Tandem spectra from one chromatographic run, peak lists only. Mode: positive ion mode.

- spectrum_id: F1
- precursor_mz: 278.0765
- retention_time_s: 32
mass/charge,relative abundance
278.0768,409
261.0656,36
260.0678,200
243.0592,117
242.0553,1000
232.0722,34
215.0613,45
214.0616,443
187.0526,82
186.0630,184
164.0514,37
159.0569,64
147.1137,34
97.0406,116

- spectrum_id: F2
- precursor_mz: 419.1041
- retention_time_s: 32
mass/charge,relative abundance
419.1074,1000
403.1069,39
402.1011,110
401.0976,606
384.0911,65
383.0880,616
365.0808,75
347.0680,44
339.0964,63
306.0551,40
305.0515,75
291.0389,61
278.0708,95
265.0613,76

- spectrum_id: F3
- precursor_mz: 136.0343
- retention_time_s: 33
mass/charge,relative abundance
126.0464,312
113.0345,1000
108.0431,752
95.0445,275
80.0494,413

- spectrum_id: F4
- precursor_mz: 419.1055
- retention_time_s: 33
mass/charge,relative abundance
419.1110,1000
402.1007,99
401.0983,766
384.0938,76
383.0888,523
365.0807,109
347.0701,43
339.0968,53
319.0762,40
305.0566,38
291.0411,42
265.0601,65
263.0450,43
236.0512,38

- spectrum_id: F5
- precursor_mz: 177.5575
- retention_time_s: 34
mass/charge,relative abundance
169.0479,446
160.0404,360
158.0501,131
156.0532,125
155.0434,201
147.0504,125
146.0419,1000
141.0506,623
138.0473,211
132.0421,263
131.0328,232
119.0373,111
118.0473,159
109.0405,111

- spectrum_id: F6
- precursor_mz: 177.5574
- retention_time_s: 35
mass/charge,relative abundance
169.0414,186
160.0394,148
147.0463,127
146.0421,1000
146.0106,41
141.0490,118
138.0421,75
132.0402,91
125.0312,54
123.0397,87
119.0402,39
118.0437,40
117.0467,41
110.0508,61

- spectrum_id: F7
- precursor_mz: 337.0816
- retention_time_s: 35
mass/charge,relative abundance
337.0816,1000
335.0952,105
321.1050,222
320.0704,165
319.0736,434
299.1019,122
291.1058,122
285.0837,265
275.0806,134
254.0787,76
179.0553,84
136.9720,91
118.0750,84
104.9349,110

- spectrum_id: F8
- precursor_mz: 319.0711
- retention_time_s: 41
mass/charge,relative abundance
319.0716,1000
317.1187,115
299.1761,124
291.0380,205
281.1213,115
263.0710,124
235.0842,146
230.0235,109
203.0614,109
199.1432,202
173.1224,189
172.0945,130
171.1108,161
137.0214,102

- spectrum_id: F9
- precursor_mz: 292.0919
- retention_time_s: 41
mass/charge,relative abundance
274.0797,1000
274.0378,662
265.0958,662
265.0546,451
261.0652,465
257.0709,423
256.0690,732
254.2213,535
245.0636,592
242.0667,578
234.0728,465
228.0737,746
197.9657,606
132.0289,676

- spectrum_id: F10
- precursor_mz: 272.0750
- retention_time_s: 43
mass/charge,relative abundance
272.0748,374
254.0673,1000
236.0529,463
202.0346,87
199.0860,119
176.0357,160
166.0975,87
163.1012,89
162.0556,98
155.0535,163
154.0508,715
152.0321,127
136.0375,163
91.0377,108

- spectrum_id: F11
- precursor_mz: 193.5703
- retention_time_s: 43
mass/charge,relative abundance
188.9693,213
185.1022,177
185.0632,768
176.0509,799
172.0621,195
172.0410,134
167.0468,616
164.0531,159
154.0557,640
153.0492,1000
145.0509,762
139.0274,183
116.0321,177
84.0446,165

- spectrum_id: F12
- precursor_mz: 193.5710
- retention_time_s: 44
mass/charge,relative abundance
185.0667,437
180.0496,281
176.0934,275
176.0517,1000
174.9928,228
163.0623,204
161.0424,347
154.0562,886
153.0505,743
152.0397,198
145.0529,910
144.0641,192
135.0423,287
95.0883,198

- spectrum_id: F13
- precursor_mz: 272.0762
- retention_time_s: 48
mass/charge,relative abundance
272.0732,541
254.0663,1000
242.0432,97
236.0532,508
221.0929,103
218.0137,79
202.8791,97
186.0636,94
180.0322,82
154.0496,514
152.0335,140
146.0256,88
136.0384,419
121.0263,73

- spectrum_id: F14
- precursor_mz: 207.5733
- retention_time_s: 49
mass/charge,relative abundance
206.0451,264
199.0726,1000
194.9377,255
190.0196,566
185.9958,255
178.0403,236
171.0297,283
168.1615,443
163.0973,368
151.0272,368
147.0526,604
135.0809,236
134.0725,292
110.0673,292

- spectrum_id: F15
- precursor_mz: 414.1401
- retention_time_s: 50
mass/charge,relative abundance
414.1382,1000
397.1353,132
396.1340,356
379.1071,158
378.1117,203
371.1610,108
361.0943,174
354.1152,158
337.0811,575
319.0715,457
305.9454,145
275.0789,248
219.0587,135
191.0542,174

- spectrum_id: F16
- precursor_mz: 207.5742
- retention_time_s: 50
mass/charge,relative abundance
206.0617,259
199.0724,1000
197.0161,200
190.0887,224
190.0625,247
186.0792,188
184.0173,206
168.0701,218
160.0359,200
155.9790,218
147.0480,241
138.0425,177
103.0713,147
77.0887,188

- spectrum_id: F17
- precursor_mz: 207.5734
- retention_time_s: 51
mass/charge,relative abundance
200.0574,126
199.0692,1000
190.0699,164
185.0308,115
183.0310,122
180.0408,130
177.0567,286
170.0555,115
168.0672,225
165.9981,153
147.0468,141
136.1175,122
136.0401,103
134.9900,115

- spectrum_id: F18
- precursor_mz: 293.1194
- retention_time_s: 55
mass/charge,relative abundance
276.0882,96
275.0989,1000
274.0250,96
265.0537,85
258.0858,96
258.0346,96
229.0924,108
220.0413,85
218.0962,105
201.1001,130
199.0810,105
143.1169,88
120.0788,82
87.0981,99

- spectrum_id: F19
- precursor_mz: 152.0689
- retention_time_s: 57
mass/charge,relative abundance
152.0688,1000
141.0449,104
128.0175,95
110.0562,71
107.0711,86
107.0608,51
92.8962,48
74.9311,54

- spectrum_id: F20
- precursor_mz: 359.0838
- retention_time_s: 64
mass/charge,relative abundance
359.0851,1000
342.0815,134
341.0748,854
340.0916,558
324.0752,262
323.0674,578
322.0821,285
311.0627,114
305.0543,144
293.0604,119
279.0706,113
277.0571,163
265.0619,232
249.0611,109

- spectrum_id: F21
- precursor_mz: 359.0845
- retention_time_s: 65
mass/charge,relative abundance
359.0863,1000
342.0806,172
341.0795,857
340.0895,286
325.0750,85
324.0642,191
323.0658,834
322.0821,292
311.0681,166
293.0547,107
279.0731,132
277.0604,123
265.0603,225
196.0399,97

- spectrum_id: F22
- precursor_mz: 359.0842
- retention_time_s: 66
mass/charge,relative abundance
359.0853,874
342.0803,175
341.0762,981
340.0950,172
324.0658,117
323.0676,1000
322.0837,158
295.0658,85
293.0528,83
279.0778,173
266.0609,93
265.0607,224
237.0654,114
168.0467,125

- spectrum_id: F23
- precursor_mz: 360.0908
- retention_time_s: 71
mass/charge,relative abundance
360.0909,106
342.0784,172
341.0775,1000
324.0699,194
323.0654,891
323.0038,81
279.0754,220
277.0663,84
265.0595,122
250.0670,85
221.0715,125
209.0708,82
184.0635,71
164.0316,128

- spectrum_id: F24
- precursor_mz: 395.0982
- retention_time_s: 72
mass/charge,relative abundance
395.0973,1000
393.1776,142
379.0928,147
378.0887,272
377.0800,579
360.1240,70
359.0694,305
320.9176,75
307.2664,91
297.0571,75
285.1795,82
279.0378,89
238.0996,67
109.0650,72

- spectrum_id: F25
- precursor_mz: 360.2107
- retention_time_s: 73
mass/charge,relative abundance
342.0641,129
341.0783,1000
325.0692,132
323.0612,416
317.0928,120
297.0954,120
279.0674,215
277.0555,129
265.0566,331
221.0765,158
213.1569,167
184.1614,123
157.1723,120
157.0327,142

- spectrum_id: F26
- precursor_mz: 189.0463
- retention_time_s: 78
mass/charge,relative abundance
189.0452,1000
180.0411,423
170.0584,215
166.0440,196
165.0871,106
164.9875,112
159.9714,74
158.0329,99
153.0891,87
153.0329,109
146.0589,289
136.9934,80
106.9828,131
81.0506,135

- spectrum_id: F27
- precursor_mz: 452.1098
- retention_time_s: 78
mass/charge,relative abundance
452.1040,1000
450.1121,124
435.1060,285
434.0933,311
416.0853,915
398.0749,401
380.0619,107
370.0793,107
357.1246,99
354.0908,282
339.0573,144
333.0974,90
175.0789,99
107.0270,110

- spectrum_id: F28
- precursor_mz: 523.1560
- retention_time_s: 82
mass/charge,relative abundance
523.1566,1000
497.5664,114
448.1005,122
447.0989,279
411.0786,242
363.0749,117
339.0599,211
325.0604,128
322.0612,91
321.0546,131
280.0163,88
275.0821,174
238.0766,103
234.0710,97

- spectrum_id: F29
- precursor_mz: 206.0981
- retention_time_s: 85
mass/charge,relative abundance
189.2079,24
189.0744,136
188.0701,1000
170.0588,62
159.0890,91
147.0648,56
146.0584,515
144.0823,121
143.0719,53
132.0812,45
130.0607,32
118.0643,101
117.0576,50

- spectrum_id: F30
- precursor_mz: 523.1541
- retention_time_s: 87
mass/charge,relative abundance
523.1545,1000
521.1888,201
447.1085,334
429.0911,217
411.0815,210
340.0692,239
339.0592,627
323.0534,220
321.0502,427
293.0531,143
292.0478,166
277.0585,201
209.0728,153
169.1369,143

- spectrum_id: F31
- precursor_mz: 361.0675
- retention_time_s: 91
mass/charge,relative abundance
361.0675,1000
346.1286,114
317.0723,117
299.0691,190
295.0465,95
281.0580,100
261.9086,119
209.0236,98
185.1659,114
178.0566,117
164.0311,303
154.0529,182
146.0219,171
136.0378,244

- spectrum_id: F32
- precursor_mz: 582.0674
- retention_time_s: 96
mass/charge,relative abundance
442.9913,126
437.0446,132
420.0404,190
419.0356,1000
401.0255,142
375.0523,223
274.0204,252
257.0151,168
256.0084,226
237.9855,132
212.0224,258
194.0121,245
160.0421,110
108.0007,135

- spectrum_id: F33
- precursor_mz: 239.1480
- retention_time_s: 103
mass/charge,relative abundance
239.1460,913
195.1166,144
188.0512,85
177.1108,317
155.0023,93
135.0401,64
134.0942,82
134.0180,72
133.0856,966
131.0728,67
130.9763,72
130.0580,80
119.0863,93
89.0579,1000

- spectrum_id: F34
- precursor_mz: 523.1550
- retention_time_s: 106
mass/charge,relative abundance
523.1550,1000
448.1085,91
447.1013,309
430.0945,94
429.0901,162
411.0875,90
357.0723,130
340.0623,106
339.0627,715
322.0591,113
321.0489,715
293.0573,84
265.0614,102
237.0748,78

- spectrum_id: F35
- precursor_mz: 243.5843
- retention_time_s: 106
mass/charge,relative abundance
239.0394,215
236.0530,256
235.0842,1000
233.0783,240
226.0811,380
222.0199,322
219.0907,248
212.0620,281
199.1217,240
199.0419,207
148.0344,207
138.0642,273
138.0446,322
90.0541,537

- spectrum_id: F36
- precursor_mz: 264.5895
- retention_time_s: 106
mass/charge,relative abundance
256.0871,606
247.0858,1000
245.0639,475
236.0864,270
235.0891,229
234.0775,229
224.0103,262
220.0925,270
219.0806,303
217.0780,254
158.0634,246
139.0354,246
122.0696,221
90.9761,246

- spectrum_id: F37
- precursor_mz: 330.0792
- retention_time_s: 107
mass/charge,relative abundance
330.0789,188
312.0687,178
311.0654,1000
294.0581,167
293.0549,832
266.0633,43
265.0602,237
249.0652,196
237.0654,41
221.0701,44
209.0703,56
196.0388,65
193.0744,53
192.0672,66

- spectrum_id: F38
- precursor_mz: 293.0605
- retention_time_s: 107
mass/charge,relative abundance
267.0703,440
265.0568,1000
249.0666,752
237.0570,520
224.0315,480
221.0763,416
209.0707,792
201.0742,400
196.0381,768
192.0692,800
170.0578,400
168.0446,688
166.0581,472
140.0477,488

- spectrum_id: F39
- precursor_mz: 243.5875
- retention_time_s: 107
mass/charge,relative abundance
235.0865,684
235.0637,384
226.0760,278
224.0315,428
219.0895,1000
214.0651,256
198.0917,338
165.0458,226
147.0550,519
146.0074,361
138.1388,308
138.0340,263
131.0778,241
90.0515,241

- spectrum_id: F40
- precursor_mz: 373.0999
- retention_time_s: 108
mass/charge,relative abundance
373.1015,699
356.0963,93
355.0959,710
338.0854,155
337.0807,1000
293.0891,344
291.0782,99
278.0642,87
275.0780,80
265.0567,74
236.0876,98
222.0397,74
220.0963,74
147.0760,75

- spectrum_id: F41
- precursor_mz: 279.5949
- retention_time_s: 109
mass/charge,relative abundance
275.0795,1000
263.0801,536
255.9881,500
247.9266,595
217.0230,417
204.0624,631
180.0637,440
177.9772,417
165.9810,464
165.0730,452
160.0417,583
149.0485,417
132.0676,536
126.0528,524

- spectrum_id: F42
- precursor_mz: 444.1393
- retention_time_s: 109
mass/charge,relative abundance
444.1386,1000
427.1320,76
426.1327,238
409.1218,178
408.1171,548
391.1133,85
390.1099,386
349.0860,103
331.0688,112
311.0648,106
305.0505,77
293.0587,117
269.0540,65
249.0607,58

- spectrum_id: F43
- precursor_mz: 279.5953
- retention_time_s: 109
mass/charge,relative abundance
277.0664,595
275.0838,595
271.0976,1000
271.0735,494
270.0883,532
269.1044,620
263.0790,532
262.0925,747
259.0338,557
235.0197,671
198.0569,506
170.0547,506
125.0349,557
98.0593,671

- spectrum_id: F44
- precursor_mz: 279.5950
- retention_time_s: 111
mass/charge,relative abundance
275.0775,750
271.0908,1000
263.0806,405
262.0859,284
252.0678,194
247.0860,237
243.9883,190
219.0897,414
205.0854,185
187.0384,172
179.0605,190
98.0594,422
97.0281,185
91.0357,198

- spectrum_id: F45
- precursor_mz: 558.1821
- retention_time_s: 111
mass/charge,relative abundance
558.1877,1000
556.1730,709
541.1630,354
540.1665,377
538.1540,184
523.1485,337
522.1539,191
379.1014,214
355.0899,196
337.0784,676
320.0750,444
319.0674,890
275.0835,247
247.0830,179

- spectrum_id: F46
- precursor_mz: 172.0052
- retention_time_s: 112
mass/charge,relative abundance
172.0056,1000
162.0035,55
154.9989,99
154.0716,72
153.9911,162
150.0102,69
148.0578,66
126.0890,85
111.9817,61

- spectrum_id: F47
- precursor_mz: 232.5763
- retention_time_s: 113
mass/charge,relative abundance
224.0725,1000
221.0701,127
215.0663,531
205.0760,169
201.0697,288
193.0701,266
180.0636,110
178.0661,107
177.1007,257
167.0184,110
150.9199,113
140.0567,124
132.0998,158
122.0596,178

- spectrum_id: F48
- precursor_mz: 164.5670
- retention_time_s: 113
mass/charge,relative abundance
156.0542,184
154.0533,65
147.0490,1000
136.1068,73
133.0495,92
119.0355,160

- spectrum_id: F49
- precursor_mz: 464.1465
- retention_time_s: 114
mass/charge,relative abundance
464.1454,308
437.0190,44
411.0726,46
370.1117,188
369.1048,608
352.1003,303
351.0974,1000
334.0829,199
333.0880,705
333.0356,46
305.0910,64
289.0961,185
249.1006,67
220.0310,42

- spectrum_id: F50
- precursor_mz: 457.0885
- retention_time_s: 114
mass/charge,relative abundance
457.0891,1000
440.0864,160
439.0729,480
438.0874,77
421.0643,425
375.0596,75
309.0487,354
291.0354,114
263.0497,111
242.0433,77
224.0365,71
216.0325,85
186.0594,91
136.0385,96

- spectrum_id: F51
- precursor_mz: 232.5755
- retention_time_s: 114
mass/charge,relative abundance
224.0717,1000
224.0322,79
223.1494,76
215.0676,499
208.0616,146
205.0765,84
202.0788,104
196.0385,120
193.0744,195
192.0644,163
179.0553,82
177.1026,137
164.0599,101
136.0772,130

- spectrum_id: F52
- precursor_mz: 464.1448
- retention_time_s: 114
mass/charge,relative abundance
464.1494,360
369.1098,538
352.0999,95
351.0968,804
339.0596,125
334.0906,113
333.0866,1000
321.0587,85
297.0534,76
293.0602,74
290.1067,70
289.0965,223
289.0509,65
277.0977,61

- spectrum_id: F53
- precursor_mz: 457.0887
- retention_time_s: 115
mass/charge,relative abundance
457.0872,1000
440.0816,242
439.0783,595
438.0914,133
422.0734,107
421.0647,477
420.0858,198
375.0632,175
309.0509,210
291.0368,143
279.0392,143
263.0437,107
235.0478,115
207.0521,103

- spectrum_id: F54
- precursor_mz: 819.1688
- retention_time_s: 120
mass/charge,relative abundance
625.1179,111
624.1139,321
448.0752,216
447.0716,1000
429.0583,236
403.0801,221
386.0756,53
385.0706,317
359.0889,69
270.0272,100
252.0188,46
226.0382,186
208.0278,182
190.0164,64

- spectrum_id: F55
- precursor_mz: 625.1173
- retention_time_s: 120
mass/charge,relative abundance
623.0284,184
622.0281,1000
540.0062,65
448.0716,155
447.0711,781
429.0607,119
403.0816,193
386.0745,76
385.0701,264
270.0280,161
252.0155,60
226.0388,167
208.0277,200
190.0173,110

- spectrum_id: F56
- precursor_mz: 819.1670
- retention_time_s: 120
mass/charge,relative abundance
625.1162,94
624.1135,343
448.0743,202
447.0705,1000
429.0603,186
403.0783,218
386.0757,68
385.0703,324
367.0602,73
270.0274,157
252.0163,60
226.0385,206
208.0275,228
190.0179,101

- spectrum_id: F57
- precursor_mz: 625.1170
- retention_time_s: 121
mass/charge,relative abundance
623.0318,186
622.0289,1000
558.0120,43
540.0069,66
448.0755,93
447.0706,583
429.0612,166
403.0810,140
385.0699,227
270.0246,90
252.0153,50
226.0378,200
208.0292,196
190.0184,107

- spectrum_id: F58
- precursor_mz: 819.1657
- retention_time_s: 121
mass/charge,relative abundance
625.1156,97
624.1126,412
448.0717,160
447.0705,1000
429.0586,169
404.0846,64
403.0804,182
386.0737,72
385.0697,380
270.0259,133
252.0208,53
226.0384,153
208.0280,169
190.0173,62

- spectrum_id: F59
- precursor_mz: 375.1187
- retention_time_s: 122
mass/charge,relative abundance
375.1177,1000
373.1001,146
358.1146,238
357.1021,762
355.0970,148
339.0941,122
328.0844,122
319.0656,136
295.0670,156
279.0706,129
265.0896,124
237.0649,163
209.0732,102
196.0587,185

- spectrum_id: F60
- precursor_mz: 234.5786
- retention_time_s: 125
mass/charge,relative abundance
226.0748,1000
220.1017,133
219.0925,170
218.0801,91
217.0727,193
209.0770,99
207.0509,104
204.0712,156
191.0654,116
181.1158,99
169.0547,94
152.0494,91
114.0645,193
95.9586,121

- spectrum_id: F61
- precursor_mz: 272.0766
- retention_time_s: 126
mass/charge,relative abundance
272.0749,1000
256.1083,86
255.0727,468
254.0683,720
252.0876,78
228.0158,49
227.0794,185
226.0730,488
211.1261,62
200.0541,46
199.0884,52
198.0762,221
144.0823,47
114.0521,52

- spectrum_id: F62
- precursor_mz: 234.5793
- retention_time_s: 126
mass/charge,relative abundance
232.0982,100
230.0827,233
226.0756,1000
219.0880,197
218.0372,177
209.0699,107
207.0486,147
199.9188,100
193.0740,113
169.0430,107
147.0475,113
138.0477,230
131.0677,97
114.0627,273

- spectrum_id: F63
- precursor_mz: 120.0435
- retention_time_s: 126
mass/charge,relative abundance
120.0427,1000
92.0506,144

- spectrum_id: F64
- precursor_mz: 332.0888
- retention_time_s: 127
mass/charge,relative abundance
332.0889,947
315.0856,175
314.0773,952
313.0811,903
312.1115,90
297.0695,210
296.0655,1000
295.0694,629
268.0723,99
179.0418,82
178.0479,244
161.0381,156
160.0390,676
132.0415,215

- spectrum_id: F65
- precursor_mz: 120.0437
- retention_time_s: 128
mass/charge,relative abundance
120.0421,1000
111.9659,46
92.0489,259

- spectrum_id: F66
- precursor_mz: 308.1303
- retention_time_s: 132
mass/charge,relative abundance
308.1291,249
306.1572,34
292.1218,34
290.1201,214
289.1174,1000
257.0900,240
245.1277,42
230.0941,37
229.0949,63
215.0825,36
201.1014,150
188.0911,33
187.0850,97
173.1105,61

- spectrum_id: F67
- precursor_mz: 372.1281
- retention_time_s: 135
mass/charge,relative abundance
372.1274,1000
354.1128,187
336.1013,152
294.0940,111
254.0992,156
250.0694,165
236.0564,138
232.0594,187
218.0448,262
178.0494,165
176.0326,161
160.0387,123
134.0600,106
87.0422,132

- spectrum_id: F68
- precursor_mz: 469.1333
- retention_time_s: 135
mass/charge,relative abundance
469.1358,1000
467.1599,60
453.1343,61
452.1353,174
451.1229,537
434.1322,124
433.1157,672
388.2608,55
333.0806,71
319.0667,66
291.0724,97
252.0265,59
229.1542,56
224.0340,115

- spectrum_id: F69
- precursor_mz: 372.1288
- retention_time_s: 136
mass/charge,relative abundance
372.1269,1000
355.1074,124
354.1099,391
336.1003,157
294.0951,131
254.1009,248
236.0567,131
232.0578,136
218.0428,182
214.0477,129
178.0485,217
176.0335,118
160.0385,228
87.0418,154

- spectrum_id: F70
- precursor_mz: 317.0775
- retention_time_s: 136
mass/charge,relative abundance
317.0765,1000
300.0709,100
299.0661,896
297.0495,192
282.0565,93
281.0537,566
201.1234,81
187.1043,103
158.1167,196
146.0232,131
136.0754,279
136.0380,235
123.1155,154
102.0892,313

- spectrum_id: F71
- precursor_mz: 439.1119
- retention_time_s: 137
mass/charge,relative abundance
439.1131,1000
437.1136,122
421.1059,407
404.0637,131
403.0927,695
402.0699,120
385.0788,262
342.7450,122
341.0703,157
242.1973,134
223.0677,174
215.1304,122
212.0653,114
152.0318,131

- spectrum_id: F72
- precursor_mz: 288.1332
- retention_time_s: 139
mass/charge,relative abundance
288.1311,374
286.0884,207
271.1263,86
271.0713,189
270.1212,744
269.0815,462
268.0802,1000
251.0768,98
240.0840,161
224.0895,473
212.0922,91
157.0993,206
143.1176,128
129.1034,87

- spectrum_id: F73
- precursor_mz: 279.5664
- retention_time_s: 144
mass/charge,relative abundance
271.0623,258
243.0723,207
233.0709,225
214.0593,367
212.0461,1000
198.0550,189
186.0654,309
185.0117,175
159.0793,204
158.0668,171
156.0566,225
146.0231,694
120.0141,207
84.9586,182

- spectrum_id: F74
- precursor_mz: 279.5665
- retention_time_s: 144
mass/charge,relative abundance
261.0890,1000
243.0805,595
214.0579,385
212.0411,370
207.0506,225
200.0694,240
189.0478,365
186.0640,280
172.9034,185
165.0462,210
158.0685,185
152.9474,180
146.0234,745
118.0295,285

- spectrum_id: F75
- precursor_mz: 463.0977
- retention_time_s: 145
mass/charge,relative abundance
463.0988,1000
461.1541,48
446.0857,109
445.0896,369
427.0722,101
426.1208,60
355.0654,63
337.0479,102
309.0491,57
294.0623,82
292.0425,65
260.0536,84
164.0335,67
162.0182,59

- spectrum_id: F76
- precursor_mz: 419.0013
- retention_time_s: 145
mass/charge,relative abundance
418.9991,1000
417.1451,138
417.1169,97
327.9837,109
309.0010,103
238.9790,191
236.0222,99
221.0187,129
202.9830,146
201.9881,109
200.9922,328
189.0078,95
163.0115,122
127.0362,116

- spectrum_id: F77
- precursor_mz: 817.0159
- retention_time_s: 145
mass/charge,relative abundance
618.0022,30
422.9973,241
422.6956,26
421.9974,119
421.0012,641
419.9991,103
419.0044,1000
418.4952,31
416.9931,43
250.1259,27
240.9780,48
238.9840,67
222.9976,40
221.0176,55

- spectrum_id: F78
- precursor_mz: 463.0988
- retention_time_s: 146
mass/charge,relative abundance
463.0971,1000
446.0970,78
445.0922,485
444.1189,108
427.0707,95
337.0511,79
310.0609,120
309.0449,89
296.0800,99
292.0497,92
279.0647,122
261.0587,74
201.1306,79
135.0358,79

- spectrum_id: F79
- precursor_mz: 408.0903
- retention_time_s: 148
mass/charge,relative abundance
408.0902,226
390.0800,229
389.0762,851
372.0687,273
371.0659,1000
344.0728,74
343.0715,316
327.0755,174
326.0687,79
315.0757,86
299.0798,54
287.0813,129
271.0863,59
196.0381,69

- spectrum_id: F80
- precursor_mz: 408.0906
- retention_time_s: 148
mass/charge,relative abundance
408.0901,239
390.0798,225
389.0769,805
372.0695,258
371.0665,1000
344.0751,70
343.0717,302
327.0758,168
326.0681,79
315.0764,79
299.0801,48
287.0812,121
271.0859,58
196.0391,62

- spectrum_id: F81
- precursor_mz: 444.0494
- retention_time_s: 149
mass/charge,relative abundance
444.0487,610
407.0778,89
406.1374,62
371.0696,67
339.0511,63
293.0034,84
292.0063,110
291.0646,67
291.0052,1000
273.9987,127
272.9971,606
232.0534,66
201.0123,74
173.0164,127

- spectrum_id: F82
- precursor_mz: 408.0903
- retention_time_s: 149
mass/charge,relative abundance
408.0902,397
390.0798,259
389.0764,1000
372.0691,248
371.0661,948
344.0745,75
343.0709,280
327.0760,149
326.0683,77
315.0762,73
299.0802,51
287.0812,117
271.0862,52
196.0386,55

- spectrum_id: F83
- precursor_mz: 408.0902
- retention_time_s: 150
mass/charge,relative abundance
408.0902,260
390.0797,241
389.0763,896
372.0690,261
371.0658,1000
344.0735,82
343.0708,327
327.0745,156
326.0685,81
315.0760,90
299.0796,46
287.0803,128
271.0846,49
196.0382,70

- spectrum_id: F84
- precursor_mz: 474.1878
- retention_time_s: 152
mass/charge,relative abundance
474.1829,183
459.0765,222
455.2445,117
442.0763,91
441.0706,287
320.0957,250
319.0924,1000
309.0512,77
301.0798,351
291.0403,72
283.0700,448
267.1317,60
227.0786,63
211.0908,60

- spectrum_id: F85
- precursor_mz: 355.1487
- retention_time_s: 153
mass/charge,relative abundance
339.0971,885
338.1407,78
337.1370,164
321.0872,1000
293.0943,271
277.0995,128
265.0586,112
249.1054,70
226.0840,71
225.0858,555
208.0604,63
190.0490,70
154.0486,361
136.0395,61

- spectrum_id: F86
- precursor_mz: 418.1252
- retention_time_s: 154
mass/charge,relative abundance
418.1248,108
403.0919,850
400.1130,91
386.0828,55
385.0817,1000
357.0852,67
341.0937,176
329.0927,63
301.0951,53
291.0419,155
263.0446,240
235.0509,105
207.0552,117
133.0855,72

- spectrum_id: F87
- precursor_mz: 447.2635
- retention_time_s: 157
mass/charge,relative abundance
447.2600,120
430.2362,228
429.2335,1000
411.2217,50
235.1189,104
191.0918,81
177.1130,146
175.0963,56
147.0650,63
133.0853,291
131.0701,85
103.0375,493
89.0583,223
87.0428,49

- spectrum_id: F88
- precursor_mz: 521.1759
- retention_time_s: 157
mass/charge,relative abundance
521.1758,516
486.2291,36
486.0894,38
327.0600,59
323.0683,39
311.0681,46
310.0530,147
309.0489,1000
292.0442,86
291.0416,310
264.0484,66
263.0448,214
235.0493,172
207.0586,78

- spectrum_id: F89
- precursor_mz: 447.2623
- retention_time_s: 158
mass/charge,relative abundance
447.2613,147
430.2353,372
429.2322,1000
393.2083,92
323.1689,87
235.1217,150
191.0899,183
177.1099,200
147.0621,89
134.0892,77
133.0844,378
103.0362,392
89.0592,343
87.0425,109

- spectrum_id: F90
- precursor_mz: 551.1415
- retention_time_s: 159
mass/charge,relative abundance
551.1412,866
398.0981,611
381.0931,224
380.0889,1000
372.1229,182
363.0828,188
362.0768,752
355.1129,98
354.1033,192
337.0852,86
336.1003,85
320.0755,91
319.0703,131
291.0759,63

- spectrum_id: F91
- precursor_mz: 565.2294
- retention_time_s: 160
mass/charge,relative abundance
565.2299,261
563.1985,61
522.2357,99
521.2403,343
503.2269,50
486.2020,57
439.1700,270
438.1654,1000
421.1503,119
420.1543,329
402.1394,60
348.1360,61
339.1680,57
277.0924,51

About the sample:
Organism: Homo sapiens
Acquired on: maXis
Study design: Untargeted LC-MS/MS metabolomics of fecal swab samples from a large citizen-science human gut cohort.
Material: feces
Clinical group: unhealthy (not otherwise specified)
Extract: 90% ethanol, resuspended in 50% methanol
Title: AmericanGut3K dataset
Tags: Fecal
